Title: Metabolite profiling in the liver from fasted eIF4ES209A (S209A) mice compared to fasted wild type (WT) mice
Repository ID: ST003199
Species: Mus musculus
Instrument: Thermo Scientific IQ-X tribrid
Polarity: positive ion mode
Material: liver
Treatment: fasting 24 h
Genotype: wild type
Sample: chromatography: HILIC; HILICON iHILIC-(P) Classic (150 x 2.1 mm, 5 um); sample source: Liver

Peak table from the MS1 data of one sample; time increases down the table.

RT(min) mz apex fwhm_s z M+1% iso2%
1.54 828.553 2.9e5 10 1 49 -
1.54 159.065 2.1e5 6 - - -
1.54 796.585 2.1e5 14 1 53 -
1.54 236.113 2.1e5 7 - - -
1.54 201.640 2.1e5 13 - - -
1.54 201.646 1.4e5 13 - - -
1.54 818.569 1.3e5 12 - - -
1.54 794.605 1.2e5 10 - - -
1.54 89.841 1.1e5 13 - - -
1.54 201.891 9.7e4 13 - - -
1.54 792.589 9.6e4 12 1 61 -
1.54 802.537 8.6e4 12 1 44 -
1.54 201.897 7.2e4 12 - - -
1.54 87.175 5.8e4 9 - - -
1.54 92.285 5.0e4 10 - - -
1.56 89.731 3.2e5 10 - - -
1.56 794.567 1.4e5 12 1 45 -
1.56 766.574 8.7e4 12 1 59 -
1.56 195.891 6.1e4 10 - - -
1.56 89.394 4.7e4 9 - - -
1.59 86.953 4.4e5 12 - - -
1.59 770.569 3.2e5 14 1 55 -
1.59 772.584 3.0e5 13 1 45 -
1.59 520.258 2.5e5 10 - - -
1.59 87.065 1.9e5 9 - - -
1.59 616.346 1.8e5 10 1 30 -
1.59 195.640 1.2e5 13 - - -
1.59 189.891 1.0e5 13 - - -
1.59 422.244 1.0e5 7 - - -
1.59 195.646 9.8e4 13 - - -
1.59 768.590 9.1e4 10 - - -
1.59 244.154 7.9e4 6 - - -
1.59 279.170 7.8e4 7 - - -
1.59 87.177 7.1e4 9 - - -
1.59 213.149 6.7e4 12 - - -
1.59 195.897 5.0e4 10 - - -
1.59 287.168 3.7e4 6 - - -
1.59 90.068 3.6e4 7 - - -
1.59 189.142 3.6e4 7 - - -
1.61 774.564 5.4e5 9 1 39 16
1.61 84.397 5.0e5 13 - - -
1.61 190.090 4.3e5 6 - - -
1.61 526.313 4.3e5 7 1 26 -
1.61 734.567 4.2e5 12 1 42 11
1.61 245.186 4.2e5 7 - - -
1.61 84.398 3.9e5 9 - - -
1.61 822.564 2.8e5 9 1 47 -
1.61 772.548 2.5e5 10 1 44 -
1.61 189.640 2.4e5 13 2 16 -
1.61 363.217 2.3e5 6 - - -
1.61 337.274 2.2e5 10 - - -
1.61 666.434 2.2e5 10 1 35 -
1.61 189.646 1.9e5 12 - - -
1.61 84.061 1.8e5 13 - - -
1.61 638.330 1.8e5 7 1 26 -
1.61 84.063 1.3e5 12 - - -
1.61 800.578 1.2e5 12 1 56 -
1.61 706.538 1.2e5 9 1 46 -
1.61 752.522 1.1e5 13 1 43 -
1.61 211.133 1.1e5 9 - - -
1.61 643.286 9.7e4 9 - - -
1.61 84.508 9.7e4 13 - - -
1.61 86.728 9.5e4 13 - - -
1.61 362.236 8.7e4 6 - - -
1.61 293.186 8.4e4 7 - - -
1.61 189.897 8.1e4 12 - - -
1.61 704.521 7.8e4 9 - - -
1.61 86.729 7.4e4 10 - - -
1.61 796.548 6.8e4 7 - - -
1.61 197.117 5.8e4 9 - - -
1.61 274.165 5.1e4 6 - - -
1.61 802.596 4.4e4 6 - - -
1.61 189.137 4.2e4 9 - - -
1.61 764.094 4.0e4 6 - - -
1.61 87.401 3.9e4 7 - - -
1.61 87.287 3.9e4 10 - - -
1.61 87.289 3.9e4 10 - - -
1.61 155.107 3.6e4 22 - - -
1.64 89.730 4.5e5 12 - - -
1.64 184.060 3.6e5 6 - - -
1.64 581.309 2.9e5 9 1 34 -
1.64 798.564 2.8e5 10 1 43 -
1.64 87.063 2.5e5 9 - - -
1.64 406.201 2.5e5 6 - - -
1.64 790.560 2.4e5 6 1 44 -
1.64 824.578 1.8e5 9 1 34 -
1.64 728.523 1.4e5 12 1 50 -
1.64 597.304 1.3e5 7 - - -
1.64 565.313 1.2e5 6 - - -
1.64 599.319 1.1e5 7 - - -
1.64 850.596 1.1e5 7 1 59 -
1.64 838.558 9.4e4 10 - - -
1.64 335.074 9.0e4 7 - - -
1.64 814.558 7.5e4 10 - - -
1.64 420.229 7.4e4 12 - - -
1.64 269.226 7.1e4 9 - - -
1.64 109.101 6.9e4 13 - - -
1.64 702.508 6.7e4 9 - - -
1.64 544.266 5.3e4 6 - - -
1.64 444.348 4.7e4 6 - - -
1.64 770.532 4.4e4 6 - - -
1.64 680.450 3.9e4 10 - - -
1.66 226.180 5.7e5 7 1 13 -
1.66 563.266 3.8e5 10 1 32 -
1.66 244.191 3.5e5 7 - - -
1.66 350.164 3.0e5 7 - - -
1.66 677.450 2.6e5 7 - - -
1.66 650.439 2.4e5 10 1 46 -
1.66 579.293 2.3e5 9 1 34 -
1.66 826.595 2.3e5 9 1 59 -
1.66 279.093 2.0e5 7 - - -
1.66 852.610 1.7e5 9 1 47 -
1.66 506.242 1.6e5 7 - - -
1.66 478.262 1.2e5 9 - - -
1.66 123.080 1.1e5 13 - - -
1.66 638.403 8.9e4 10 - - -
1.66 121.101 7.6e4 21 - - -
1.66 312.193 6.8e4 20 - - -
1.66 690.470 4.6e4 6 - - -
1.68 573.304 3.0e5 7 1 30 -
1.68 313.274 2.3e5 14 1 25 -
1.68 265.155 2.2e5 6 - - -
1.68 218.085 1.5e5 7 - - -
1.68 385.274 1.2e5 9 - - -
1.68 610.372 1.2e5 7 - - -
1.68 512.337 1.1e5 7 - - -
1.68 512.268 8.3e4 7 - - -
1.68 208.170 7.1e4 16 - - -
1.68 322.165 7.0e4 6 - - -
1.68 652.416 7.0e4 9 - - -
1.68 506.327 6.6e4 10 - - -
1.68 139.112 6.5e4 10 - - -
1.68 647.406 6.0e4 6 - - -
1.68 583.255 5.9e4 6 - - -
1.68 190.107 5.8e4 17 - - -
1.68 624.388 5.1e4 10 - - -
1.68 330.203 5.1e4 13 - - -
1.68 870.551 5.1e4 7 - - -
1.68 97.065 4.8e4 21 - - -
1.71 689.560 3.9e5 7 1 38 -
1.71 607.372 3.6e5 7 - - -
1.71 675.544 2.5e5 7 1 36 -
1.71 621.388 2.3e5 7 - - -
1.71 666.386 2.0e5 10 1 36 -
1.71 366.203 1.3e5 7 - - -
1.71 211.108 1.1e5 7 - - -
1.71 594.377 1.1e5 9 - - -
1.71 278.142 8.9e4 6 - - -
1.71 622.408 8.9e4 7 - - -
1.71 466.330 7.5e4 6 - - -
1.71 123.117 7.4e4 10 - - -
1.71 731.604 5.9e4 7 - - -
1.71 162.076 5.5e4 7 - - -
1.71 240.159 4.0e4 7 - - -
1.73 476.374 5.8e5 7 1 34 -
1.73 456.405 4.6e5 7 1 40 -
1.73 580.361 4.2e5 9 1 38 -
1.73 442.390 2.9e5 7 - - -
1.73 86.096 2.6e5 7 - - -
1.73 466.390 2.1e5 7 - - -
1.73 217.155 2.0e5 7 - - -
1.73 232.137 2.0e5 6 - - -
1.73 638.439 1.9e5 7 - - -
1.73 608.391 1.6e5 10 - - -
1.73 120.081 1.5e5 7 - - -
1.73 478.389 1.2e5 6 - - -
1.73 227.128 9.8e4 9 - - -
1.73 318.181 8.6e4 6 - - -
1.73 88.076 8.5e4 16 - - -
1.73 608.465 8.3e4 6 - - -
1.73 606.376 7.4e4 7 - - -
1.73 524.275 7.0e4 12 - - -
1.73 288.192 6.6e4 10 - - -
1.73 761.304 5.5e4 6 - - -
1.73 636.424 5.4e4 9 - - -
1.73 313.176 5.1e4 9 - - -
1.73 169.134 5.0e4 24 - - -
1.76 164.074 4.9e5 7 - - -
1.76 593.334 4.8e5 9 1 22 -
1.76 450.270 4.6e5 7 - - -
1.76 415.233 3.4e5 6 1 22 -
1.76 474.358 3.1e5 9 1 27 -
1.76 432.281 3.1e5 7 - - -
1.76 440.374 3.1e5 7 - - -
1.76 538.281 2.4e5 13 1 36 -
1.76 476.307 2.1e5 6 - - -
1.76 580.434 2.0e5 7 - - -
1.76 468.369 1.9e5 19 - - -
1.76 464.387 1.6e5 7 - - -
1.76 554.255 1.3e5 11 - - -
1.76 464.373 1.2e5 6 - - -
1.76 237.123 9.9e4 6 - - -
1.76 483.278 9.7e4 11 - - -
1.76 464.314 9.4e4 7 - - -
1.76 72.081 9.4e4 10 - - -
1.76 212.165 9.3e4 7 - - -
1.76 158.096 8.2e4 13 - - -
1.76 727.387 7.9e4 9 - - -
1.76 570.321 7.7e4 6 - - -
1.76 606.450 7.3e4 6 - - -
